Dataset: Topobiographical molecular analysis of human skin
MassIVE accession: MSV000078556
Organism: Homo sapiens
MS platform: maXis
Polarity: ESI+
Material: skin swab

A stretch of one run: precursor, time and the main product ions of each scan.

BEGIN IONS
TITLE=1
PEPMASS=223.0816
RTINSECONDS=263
207.0312 100
196.9741 40
209.0117 40
151.0259 31
207.1378 30
118.9981 17
190.9983 17
121.0785 16
179.1421 16
189.0147 16
152.0235 16
133.0298 15
163.0740 14
174.9672 14
206.8346 14
153.0279 14
189.9891 14
109.0886 13
121.0107 13
104.9848 13
151.1496 13
179.1021 13
END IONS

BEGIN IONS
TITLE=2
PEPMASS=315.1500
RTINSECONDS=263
149.0588 100
105.0325 31
150.0615 21
278.2488 12
295.2296 10
238.1000 8
218.0873 8
261.1877 8
108.0816 7
189.1134 7
120.0589 6
123.0820 6
125.0999 6
143.1071 6
175.0987 6
245.2245 6
264.1243 6
290.0651 6
127.0735 6
133.0986 6
151.0622 6
171.1041 6
END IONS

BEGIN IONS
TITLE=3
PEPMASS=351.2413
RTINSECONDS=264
349.1968 100
349.1696 52
308.1650 45
151.0964 41
235.1059 39
251.0565 39
253.1369 39
111.0788 38
307.1118 38
189.0913 36
132.9954 34
141.0901 34
329.1965 34
333.2167 34
178.1376 33
209.1171 33
280.1081 33
287.7468 33
330.0412 33
285.0985 31
329.1676 31
170.1069 30
END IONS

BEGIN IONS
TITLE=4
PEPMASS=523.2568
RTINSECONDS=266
365.1390 100
163.0704 90
521.3409 88
503.3322 65
520.2961 55
521.2941 55
171.0235 53
265.1325 53
360.2089 53
192.0391 51
243.0591 51
261.1106 51
463.1906 51
471.3521 51
118.0759 49
131.0853 49
232.0670 49
236.9662 49
260.0610 49
177.1167 47
190.1152 45
193.0544 45
END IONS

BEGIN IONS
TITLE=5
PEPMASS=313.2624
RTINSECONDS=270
149.0599 100
105.0328 29
311.2237 22
295.2240 19
293.2135 19
275.1962 18
276.2036 17
150.0707 13
179.1049 12
277.2119 11
212.1992 11
296.2309 11
294.2154 10
297.1679 10
278.2426 9
145.1002 8
139.0734 7
203.1764 7
265.0549 7
161.1389 7
267.1665 7
105.0175 7
END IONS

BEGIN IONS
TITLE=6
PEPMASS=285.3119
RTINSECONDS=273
240.2315 100
241.2349 24
200.1243 19
113.0574 16
205.0912 14
97.0977 11
106.0865 10
191.1207 10
248.2480 9
139.1086 9
153.0895 8
179.0730 8
180.0935 8
248.1477 8
261.2361 8
283.1918 8
125.0953 8
127.1117 8
135.1181 8
241.0701 8
262.0659 8
276.2051 8
END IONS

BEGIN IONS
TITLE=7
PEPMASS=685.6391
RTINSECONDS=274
240.2327 100
343.2961 64
344.2971 20
241.2363 15
242.2395 2
345.3010 2
165.1592 2
END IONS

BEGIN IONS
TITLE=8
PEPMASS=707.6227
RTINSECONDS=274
365.2770 100
365.1360 40
262.2115 32
240.2312 22
366.2810 20
307.2734 16
308.2708 12
533.4177 12
608.9421 11
243.1261 11
117.0860 10
366.1351 10
126.0473 10
177.1133 10
367.2766 10
232.8007 10
197.1175 9
243.0128 9
344.3036 9
705.5606 9
95.0882 9
290.1771 9
END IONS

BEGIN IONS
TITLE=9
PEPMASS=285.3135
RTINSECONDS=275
240.2324 100
241.2336 49
106.0871 41
276.0465 32
139.1133 30
243.2298 29
97.0605 28
283.1815 28
182.0788 26
141.0878 24
242.2323 24
223.7824 23
181.1678 22
185.2369 22
248.2511 21
283.0844 21
283.1443 21
END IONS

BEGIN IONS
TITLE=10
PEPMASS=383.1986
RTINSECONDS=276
323.1454 100
363.2489 52
381.1831 48
381.2212 47
121.0995 39
133.1032 37
281.1772 37
91.0582 36
162.0082 35
279.1271 35
296.1378 35
142.1240 33
361.2095 33
105.0296 32
126.1048 32
297.1138 32
338.6576 32
347.1627 32
353.1156 32
136.1414 31
165.1207 31
208.1319 31
END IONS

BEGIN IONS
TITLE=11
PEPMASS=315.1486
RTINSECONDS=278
149.0591 100
105.0341 45
150.0609 18
224.1037 9
298.2014 7
243.1367 7
295.1959 7
171.1049 6
222.0694 6
261.1107 6
297.2099 6
208.0144 6
219.1752 6
281.2209 6
295.0851 6
296.1380 6
97.9676 6
209.1200 6
233.1132 6
263.0097 6
265.1714 6
273.0517 6
END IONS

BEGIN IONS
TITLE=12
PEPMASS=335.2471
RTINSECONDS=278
149.0611 100
105.0338 80
150.0638 48
319.0911 38
240.1694 36
211.1491 33
255.9985 33
333.1673 33
165.0672 31
244.0397 31
294.1090 31
311.1987 31
250.0399 30
308.3326 30
185.1557 28
261.2185 28
271.1265 28
275.1585 28
211.0769 27
291.1601 27
298.1568 27
305.1289 27
END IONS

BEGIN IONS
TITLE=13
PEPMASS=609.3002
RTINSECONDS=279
283.1680 100
607.3188 90
227.1391 88
331.2307 82
177.1120 80
143.0841 67
309.2061 67
592.5335 63
166.0906 61
129.0700 59
190.1207 57
280.1713 57
101.0581 55
210.1160 55
235.1486 55
440.2578 55
181.1222 53
221.1261 53
244.8106 53
337.1018 53
591.2977 53
607.2792 53
END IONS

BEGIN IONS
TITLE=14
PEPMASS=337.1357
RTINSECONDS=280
335.2182 100
335.1812 53
232.1276 25
252.9967 24
105.0297 23
121.1004 22
231.1683 22
237.0795 21
133.0986 20
147.9812 20
305.3165 20
323.0564 20
255.8744 19
278.1482 19
317.2027 19
150.1052 18
177.0088 18
211.9675 18
223.0958 18
255.2673 18
313.2083 18
236.0123 18
END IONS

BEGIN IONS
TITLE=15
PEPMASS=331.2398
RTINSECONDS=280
149.0596 100
171.1008 64
189.1123 26
125.0948 17
105.0326 14
150.0663 12
313.2030 12
278.2170 7
126.1071 6
295.1898 6
143.1067 5
279.1953 5
172.1047 5
139.1139 5
179.1048 4
113.0954 4
149.0887 4
197.0337 4
189.0758 3
284.1894 3
295.2312 3
107.0917 3
END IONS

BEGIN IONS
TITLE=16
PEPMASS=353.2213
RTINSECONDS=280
351.2100 100
223.0839 49
253.1970 43
249.0348 41
264.1331 39
277.1476 39
327.1542 39
123.0424 38
295.2148 38
333.2029 38
335.2328 38
105.0297 36
244.0863 36
320.1112 36
347.1406 36
173.1153 34
200.1551 34
221.1163 34
301.1408 34
315.2243 34
317.2326 34
155.1035 33
END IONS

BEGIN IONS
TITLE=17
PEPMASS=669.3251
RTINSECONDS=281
169.1022 100
146.0958 77
347.1777 68
309.1396 66
199.1297 65
297.1414 58
609.2579 53
242.1301 50
334.7138 50
109.0644 47
190.1207 47
221.1370 47
310.0142 45
266.1404 44
105.0708 42
144.0721 42
173.0578 42
395.2297 42
462.9378 42
89.0074 40
133.0849 40
142.0862 40
END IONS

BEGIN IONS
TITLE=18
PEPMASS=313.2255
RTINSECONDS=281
149.0592 100
279.1923 27
105.0351 24
171.1027 16
95.0862 13
311.1864 12
195.1932 10
133.0413 10
173.0682 9
267.1014 9
139.1085 9
157.0734 8
127.0780 8
218.1373 8
280.2709 8
153.0993 7
211.0826 7
231.0595 7
137.0943 7
123.0843 7
237.1805 7
261.1910 7
END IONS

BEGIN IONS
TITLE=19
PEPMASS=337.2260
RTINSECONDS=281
335.2176 100
335.1830 33
105.0766 29
251.2203 27
217.0550 25
163.0679 25
239.0491 24
268.1130 24
135.0441 23
179.1102 23
244.1142 23
261.2231 23
128.9858 22
215.0267 22
193.0020 21
263.0065 21
99.0431 20
100.0747 20
167.1030 20
225.1049 20
249.1070 20
272.0898 20
END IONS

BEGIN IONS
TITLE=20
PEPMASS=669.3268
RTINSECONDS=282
141.0679 100
609.2565 94
125.0976 91
257.1354 77
227.1417 75
667.3513 74
131.0831 72
133.0857 72
169.1000 72
170.1040 72
154.0751 68
349.1922 68
667.3953 68
549.1027 66
337.1069 64
575.7812 57
659.7054 57
552.4952 55
151.1496 53
362.2431 53
195.1034 51
210.1419 51
END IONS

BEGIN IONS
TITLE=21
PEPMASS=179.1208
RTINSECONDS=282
161.0955 100
123.0434 78
105.0337 19
106.0776 18
129.0671 17
135.0417 17
157.0460 17
118.0089 17
151.0861 17
160.0805 17
107.0690 16
162.1023 16
105.0673 15
163.1161 15
95.9704 14
106.0346 14
107.9514 14
115.0065 13
129.0219 13
173.0447 13
113.9640 13
138.0341 13
END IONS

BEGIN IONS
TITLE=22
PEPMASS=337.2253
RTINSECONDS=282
335.2202 100
199.0792 16
220.0856 15
311.0653 15
145.0307 14
189.1377 14
247.0900 14
171.1354 13
218.0315 13
228.1040 13
218.0932 13
319.2295 13
135.0833 12
207.0691 12
213.1647 12
295.1840 12
310.0982 12
314.0674 12
318.1788 12
303.1938 12
309.0627 12
151.1130 11
END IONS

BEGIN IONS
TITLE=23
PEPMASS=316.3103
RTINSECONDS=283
280.2637 100
149.0602 58
281.2676 17
250.2508 15
105.0338 13
298.2747 11
197.1888 9
278.2492 6
214.2160 6
123.0812 5
251.2573 5
236.2474 4
279.1944 4
248.2389 4
143.1064 4
263.2383 4
268.2635 4
109.0995 3
299.2684 3
119.0805 3
262.2567 3
255.1470 3
END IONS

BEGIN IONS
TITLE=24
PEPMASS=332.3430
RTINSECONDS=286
149.0601 100
105.0327 32
150.0639 17
105.0093 11
106.0340 10
276.2051 10
241.1503 8
209.0510 7
238.2137 7
93.0690 7
162.8776 7
178.9878 7
279.1889 7
330.6557 7
263.0743 6
309.1483 6
330.2039 6
151.0690 6
153.0220 6
171.1068 6
208.0776 6
305.1811 6
END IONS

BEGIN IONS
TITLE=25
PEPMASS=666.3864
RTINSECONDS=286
649.3012 100
155.0710 30
650.3118 28
111.0418 26
527.2504 17
287.1649 14
127.0750 12
169.0983 12
217.1066 10
467.2325 10
475.2470 9
651.3109 9
221.1429 9
347.1865 9
190.0823 8
627.3510 8
404.9176 8
133.0872 7
457.2376 7
107.0855 7
663.3654 7
201.0422 7
END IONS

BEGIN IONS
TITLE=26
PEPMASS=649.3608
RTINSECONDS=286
337.1036 100
155.0683 20
365.1341 20
227.1431 19
338.1052 18
111.0416 15
156.0762 13
606.2889 13
605.2885 13
178.9984 13
385.2196 12
175.0935 11
196.0135 11
320.3852 11
445.1315 11
647.4134 11
125.0591 10
132.0844 10
281.1073 10
335.2269 10
410.7036 10
467.2239 10
END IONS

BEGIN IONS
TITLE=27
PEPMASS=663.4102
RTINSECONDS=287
649.3068 100
155.0706 54
650.3062 41
217.1056 23
173.0808 21
467.2234 18
349.1993 14
527.2555 14
191.1090 14
287.1720 12
365.1355 11
468.2259 10
627.3419 10
107.0505 10
321.2120 10
125.0598 9
153.0698 9
646.3830 9
342.2163 9
429.2480 9
528.2485 9
611.3583 9
END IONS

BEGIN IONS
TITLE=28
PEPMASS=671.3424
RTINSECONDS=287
669.2741 100
650.3221 23
651.3052 15
133.0986 14
668.3416 14
421.6879 14
105.0358 13
265.1759 12
398.4339 11
609.2523 11
209.1170 10
520.1326 10
630.8767 10
131.0910 10
164.0774 10
170.1009 10
353.7174 10
229.1502 10
259.1544 10
309.1605 10
557.9487 10
155.0974 9
END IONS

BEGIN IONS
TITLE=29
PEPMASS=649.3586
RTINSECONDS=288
337.1036 100
338.1049 22
155.0709 20
336.2287 17
111.0508 15
647.3444 14
287.1645 14
217.1135 13
333.2004 13
425.2067 12
336.0209 11
223.1254 11
365.1998 11
275.1683 11
514.5925 10
177.1164 10
195.1042 10
111.0808 9
127.0712 9
236.1436 9
291.1260 9
305.1913 9
END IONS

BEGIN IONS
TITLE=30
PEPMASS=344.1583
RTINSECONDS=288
163.0757 100
105.0338 48
164.0803 24
240.2315 12
155.1035 12
342.1828 11
309.2009 10
273.0811 9
322.6776 7
181.0820 7
150.0686 6
241.2391 6
295.0508 6
139.1108 6
212.1065 6
255.2068 6
342.2714 6
131.0808 6
152.1143 6
307.2477 6
327.2166 6
211.1317 5
END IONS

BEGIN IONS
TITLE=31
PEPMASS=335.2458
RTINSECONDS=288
149.0580 100
333.2039 58
105.0340 47
333.3186 39
150.0620 37
151.0666 34
317.1732 30
111.0788 28
324.1581 25
169.1203 25
277.2006 25
208.9331 23
238.1001 23
263.2032 23
294.1942 23
332.6798 23
120.0284 22
132.9725 22
141.1279 22
217.8261 22
247.1370 22
253.2255 22
END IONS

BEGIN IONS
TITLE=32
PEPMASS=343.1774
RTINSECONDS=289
163.0771 100
105.0333 43
240.2301 23
164.0751 16
241.2352 11
135.0718 8
205.1196 8
257.1641 8
137.0571 8
155.1060 8
232.0913 8
256.2053 8
310.2097 8
207.1348 7
335.1614 7
109.0969 7
253.1211 7
310.1088 7
175.1172 7
262.1527 7
106.0387 6
107.0876 6
END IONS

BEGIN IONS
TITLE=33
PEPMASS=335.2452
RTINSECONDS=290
333.1999 100
149.0572 89
105.0348 80
228.9156 48
236.1681 43
293.2095 43
297.2306 43
128.1179 41
150.0618 41
232.0792 41
241.0824 41
292.0905 41
147.1166 39
289.1922 39
111.1123 37
279.0543 37
177.0036 36
179.0091 36
193.9729 36
314.1415 36
165.1668 34
178.1243 34
END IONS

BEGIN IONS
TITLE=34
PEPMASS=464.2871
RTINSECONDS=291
147.1174 100
387.2007 86
207.1373 27
327.1806 20
388.2034 20
148.1187 17
267.1561 16
105.0684 15
93.0698 13
261.1111 12
357.1625 11
97.0624 10
269.1687 10
163.0780 9
278.8881 9
327.2369 9
285.1689 9
303.1385 9
119.0870 9
120.0916 9
137.0571 9
145.0954 9
END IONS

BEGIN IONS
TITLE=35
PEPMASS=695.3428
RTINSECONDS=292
157.1033 100
141.0690 92
215.0733 83
254.1343 83
402.2890 81
133.1057 78
99.0438 75
163.0831 75
165.1310 75
365.1381 75
563.0184 75
687.6182 75
262.1268 72
217.1223 69
571.3288 69
682.4090 69
128.0706 67
172.1278 67
175.1105 67
245.0782 67
393.1570 67
473.6860 67
END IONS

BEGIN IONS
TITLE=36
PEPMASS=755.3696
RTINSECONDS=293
253.1551 100
195.1149 71
159.0858 58
155.0830 52
183.1212 47
193.0987 47
515.2000 47
133.1009 45
337.1069 45
695.2895 44
615.2831 42
455.1989 39
503.2979 39
670.3348 38
514.2723 36
576.8553 36
185.1204 35
395.1834 35
402.7040 35
435.0208 35
521.7983 35
635.2637 35
END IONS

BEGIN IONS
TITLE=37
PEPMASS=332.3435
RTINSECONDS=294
149.0592 100
105.0339 45
150.0643 12
193.0904 11
279.1982 9
297.2099 9
249.1070 7
294.2829 7
294.0646 7
117.9009 7
127.1152 7
173.1362 6
223.1571 6
149.0984 6
123.0821 6
143.1095 6
147.0708 6
315.2125 6
155.1035 5
173.1153 5
225.2153 5
279.2312 5
END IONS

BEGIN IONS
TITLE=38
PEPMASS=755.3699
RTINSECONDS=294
253.1569 100
129.0707 76
195.1165 56
412.2341 55
153.0698 51
315.1996 51
615.2947 51
167.0878 49
377.1591 48
566.3795 48
365.1455 46
351.2034 44
455.2063 44
473.2882 42
121.0676 41
161.0970 41
151.1155 38
189.0870 38
395.1822 38
695.9651 38
156.0857 37
210.1147 37
END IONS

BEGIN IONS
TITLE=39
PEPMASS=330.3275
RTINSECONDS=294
149.0595 100
105.0342 31
294.2828 29
106.0367 18
130.0483 16
295.2879 12
171.0990 11
284.0922 10
189.0202 10
229.0961 10
133.0665 9
129.0626 9
147.0756 9
196.0191 9
279.2279 9
200.0398 9
289.0941 9
150.0649 8
171.1172 8
183.1024 8
196.1026 8
240.1417 8
END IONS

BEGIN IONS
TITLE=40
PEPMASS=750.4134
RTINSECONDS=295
613.2850 100
373.2028 92
614.2925 92
673.3065 73
179.0849 60
193.1032 57
128.0604 55
313.1811 53
253.1572 51
493.2403 49
319.1503 48
748.2358 47
195.1192 45
314.1818 45
324.1833 43
374.2086 40
417.2860 40
493.7003 40
553.2697 40
155.0850 39
449.1807 39
131.0843 37
END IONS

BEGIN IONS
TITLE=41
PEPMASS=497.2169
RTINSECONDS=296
261.1078 100
262.1156 24
163.0756 17
225.1498 17
137.0619 16
337.0900 16
464.3038 16
479.2766 16
143.0073 14
323.6967 14
495.2600 14
96.0562 13
267.1633 13
310.1265 13
139.0711 13
245.0940 13
418.1964 13
451.1502 13
197.1371 12
201.0480 12
325.2116 12
359.2212 12
END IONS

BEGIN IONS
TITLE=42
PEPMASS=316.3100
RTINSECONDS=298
149.0604 100
105.0333 38
106.0366 15
150.0610 14
113.0976 12
151.0691 11
263.2442 10
280.2672 10
155.1358 10
223.0573 9
276.1655 9
169.1152 9
209.0568 9
250.2475 9
295.1330 9
299.1981 9
136.1123 8
185.0475 8
233.1285 8
239.2613 8
284.1861 8
139.1062 8
END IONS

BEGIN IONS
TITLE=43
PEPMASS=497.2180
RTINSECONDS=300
261.1061 100
147.1166 49
495.2893 34
122.0585 33
199.8599 31
260.1317 31
495.0707 30
273.2226 29
387.2461 29
177.0909 27
262.1205 27
321.1402 27
121.1015 26
171.1008 26
205.1452 26
383.2498 26
465.3238 26
481.2978 26
239.1709 25
334.0884 25
337.1039 25
343.1586 25
END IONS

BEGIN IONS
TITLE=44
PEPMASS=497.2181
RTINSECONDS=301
261.1109 100
262.1125 37
495.2843 22
337.1076 20
458.7251 14
378.7014 13
278.1682 13
463.3218 13
237.8119 12
377.1630 12
177.1306 12
194.0864 12
195.1293 12
209.1488 12
245.1935 12
293.2010 12
363.1320 12
421.2759 12
465.3153 12
459.6710 11
478.2739 11
479.2828 11
END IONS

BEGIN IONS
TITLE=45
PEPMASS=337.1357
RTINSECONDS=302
335.2151 100
301.2064 19
314.1732 14
313.8878 13
127.0735 13
160.0151 13
273.1795 13
163.0704 12
295.1055 12
317.1777 12
165.0876 12
315.6622 12
96.0913 11
193.1180 11
281.1273 11
95.0882 11
141.9535 11
153.0919 11
181.0553 11
251.9962 11
321.2055 11
135.1157 10
END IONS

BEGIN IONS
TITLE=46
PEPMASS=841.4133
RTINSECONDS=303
194.1058 100
279.1751 96
481.2139 96
121.0632 84
117.0686 82
601.2400 82
541.2446 78
721.3321 75
700.3220 73
361.1721 71
180.0935 69
282.1718 65
684.9412 63
191.1035 57
463.2930 57
459.2660 55
107.0927 53
167.0894 53
181.1008 53
191.0843 53
617.6427 53
103.0552 51
END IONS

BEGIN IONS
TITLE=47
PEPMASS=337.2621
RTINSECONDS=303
335.2195 100
294.1909 38
295.0987 37
311.1461 37
239.9784 35
275.1661 33
134.1214 32
297.0694 31
305.7683 31
295.0202 30
326.1875 30
277.0715 28
263.0775 27
322.1993 27
171.0158 26
192.1026 25
239.2316 25
259.0681 25
279.1273 25
107.0855 23
123.1152 23
226.1114 23
END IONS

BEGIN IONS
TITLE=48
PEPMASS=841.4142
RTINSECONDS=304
279.1748 100
221.1336 99
541.2411 79
141.0707 75
339.1971 69
195.1154 63
602.2697 61
105.0670 59
421.2006 58
181.0988 56
280.1781 56
129.0671 52
161.0946 52
159.0845 51
225.0732 51
117.0677 49
193.0981 49
838.4001 49
146.1040 48
169.0978 48
340.2090 46
451.2901 46
END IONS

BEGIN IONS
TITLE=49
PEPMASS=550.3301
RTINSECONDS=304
233.1541 100
473.2365 88
173.1331 77
131.0858 50
234.1562 28
474.2382 20
337.1042 18
547.3610 17
145.0978 16
414.2211 15
174.1328 15
338.1025 15
548.3653 14
117.0698 14
413.2141 13
358.7086 13
508.9848 12
155.0639 11
199.1241 11
248.1383 11
261.1022 11
109.0658 10
END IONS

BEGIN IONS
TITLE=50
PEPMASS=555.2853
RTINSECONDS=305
495.2187 100
173.1324 95
131.0866 80
117.0676 73
107.0876 71
243.1565 69
105.0696 68
227.1245 61
553.2826 49
109.0616 47
536.3831 47
155.1016 46
538.2498 46
118.0769 44
175.1172 44
208.8785 44
360.1750 44
485.2234 44
236.1742 42
297.1859 42
415.2088 42
145.0666 41
END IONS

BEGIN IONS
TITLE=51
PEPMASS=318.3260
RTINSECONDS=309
316.3204 100
300.2881 35
282.2761 27
252.2662 12
283.2711 10
106.0379 9
247.1245 9
265.2520 9
147.0949 7
160.0781 7
245.0921 7
169.0169 7
212.0052 7
285.1926 7
302.2996 7
91.0544 7
108.0858 7
167.1043 7
205.0684 7
270.2759 7
271.2739 7
150.0615 6
END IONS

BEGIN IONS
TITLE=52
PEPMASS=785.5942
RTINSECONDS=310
268.2639 100
371.3271 65
269.2666 15
372.3292 14
373.3329 3
270.2704 2
END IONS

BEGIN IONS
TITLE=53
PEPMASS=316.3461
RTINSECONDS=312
149.0595 100
105.0341 25
150.0642 18
106.0850 16
314.3177 10
269.2700 9
243.2132 6
286.1503 6
195.0710 6
216.1654 6
279.2347 6
106.0674 5
122.1046 5
279.1837 5
127.1071 5
151.0617 5
182.0761 5
187.1496 5
306.6869 5
161.0505 5
178.0978 5
180.0081 5
END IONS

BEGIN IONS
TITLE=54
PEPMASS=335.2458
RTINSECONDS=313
149.0607 100
333.2032 100
150.0628 67
170.1251 67
333.1679 62
105.0351 57
139.0734 57
153.0945 57
201.0423 57
213.1010 55
241.1566 55
247.2027 55
251.1196 55
259.1450 55
269.1331 55
279.1008 55
282.1619 55
205.1140 52
241.1350 52
247.0839 52
262.0852 52
273.1848 52
END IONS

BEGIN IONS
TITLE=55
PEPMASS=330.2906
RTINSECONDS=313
149.0588 100
105.0340 38
295.2267 23
277.2174 20
259.1994 13
243.2143 12
151.1120 11
153.0920 11
150.0640 11
211.1343 11
115.1110 10
279.2318 10
93.0709 10
324.1475 10
312.0342 9
105.0714 9
181.0581 9
90.0781 9
240.1233 9
241.1967 9
278.2279 9
139.0078 8
END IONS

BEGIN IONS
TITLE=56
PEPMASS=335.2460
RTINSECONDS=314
333.2106 100
299.1570 98
149.0601 87
150.0606 87
333.1626 78
285.1088 67
205.0401 61
164.0776 57
105.0685 54
230.0815 54
294.2457 54
117.0649 52
151.0643 52
151.1108 52
227.1263 52
315.2034 52
209.1547 50
257.1676 50
306.2451 48
167.8043 46
105.0365 44
179.0385 44
END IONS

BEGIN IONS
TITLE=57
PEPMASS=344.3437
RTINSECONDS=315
163.0754 100
105.0347 37
308.2961 19
164.0796 13
133.1125 8
278.2917 7
326.2965 7
167.1122 6
210.1537 6
121.1005 6
168.9912 6
204.1470 6
226.2372 6
234.2198 6
275.0565 6
324.1262 6
201.1270 5
223.0663 5
240.2282 5
326.2345 5
327.1869 5
153.0896 5
END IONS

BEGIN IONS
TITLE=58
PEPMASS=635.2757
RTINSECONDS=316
321.1094 100
259.1692 60
559.2689 54
199.1486 36
337.1030 19
119.0859 17
499.2484 17
322.1119 16
321.2022 15
125.0978 14
319.1917 13
143.0845 11
445.6818 11
560.2852 11
335.3511 10
579.2463 10
633.3669 10
117.0800 9
199.1243 9
204.1101 9
253.0930 9
305.1258 9
END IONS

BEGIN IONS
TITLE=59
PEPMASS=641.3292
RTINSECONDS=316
199.1483 100
119.0865 54
117.0713 51
145.0998 49
151.1107 49
128.0640 48
581.2640 48
560.2708 46
129.0697 44
131.0844 44
130.0744 43
143.0833 43
259.1691 42
561.2916 41
639.2603 41
158.1022 40
396.3693 34
521.7306 34
133.0871 32
146.9359 32
241.0208 32
527.2906 32
END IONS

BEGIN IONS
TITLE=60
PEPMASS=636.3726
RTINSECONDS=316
559.2761 100
199.1463 54
319.1919 48
259.1689 44
157.1005 36
320.1899 29
560.2791 22
107.0834 19
321.1075 18
128.0622 16
260.1700 15
129.0715 14
155.0863 14
117.0685 13
499.2530 13
119.0848 13
525.2882 10
581.2480 10
336.2181 9
143.0865 9
322.1124 9
599.3293 9
END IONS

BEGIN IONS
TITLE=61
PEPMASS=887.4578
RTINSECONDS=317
193.1210 100
374.0496 100
883.4149 97
884.3526 97
355.1178 93
567.3584 93
883.3531 93
557.7239 90
701.9056 87
160.0580 83
185.1098 83
227.0484 83
345.1950 83
545.7630 83
295.2185 80
505.5356 80
788.7877 80
165.0928 77
188.1166 77
232.1460 77
273.0749 77
588.3596 77
END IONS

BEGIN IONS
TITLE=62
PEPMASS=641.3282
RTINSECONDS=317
335.2169 100
105.0681 98
158.1018 96
199.1501 91
561.2856 91
157.1023 89
295.2123 78
102.0697 71
337.0996 71
540.9471 69
582.2885 69
583.2692 69
116.0666 67
121.0982 62
201.1269 62
621.5646 62
639.2941 62
143.0822 60
628.3875 60
639.3318 60
420.1991 58
489.3405 58
END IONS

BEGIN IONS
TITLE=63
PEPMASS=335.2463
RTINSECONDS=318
149.0595 100
150.0638 45
333.2035 38
251.1227 24
105.0297 20
235.2127 20
233.1284 18
79.1147 15
115.0513 15
195.0960 15
313.0430 15
106.0408 15
154.1270 15
160.9850 15
259.1385 15
293.1619 15
299.1946 15
78.0150 14
81.0201 14
151.0984 14
195.1377 14
242.1023 14
END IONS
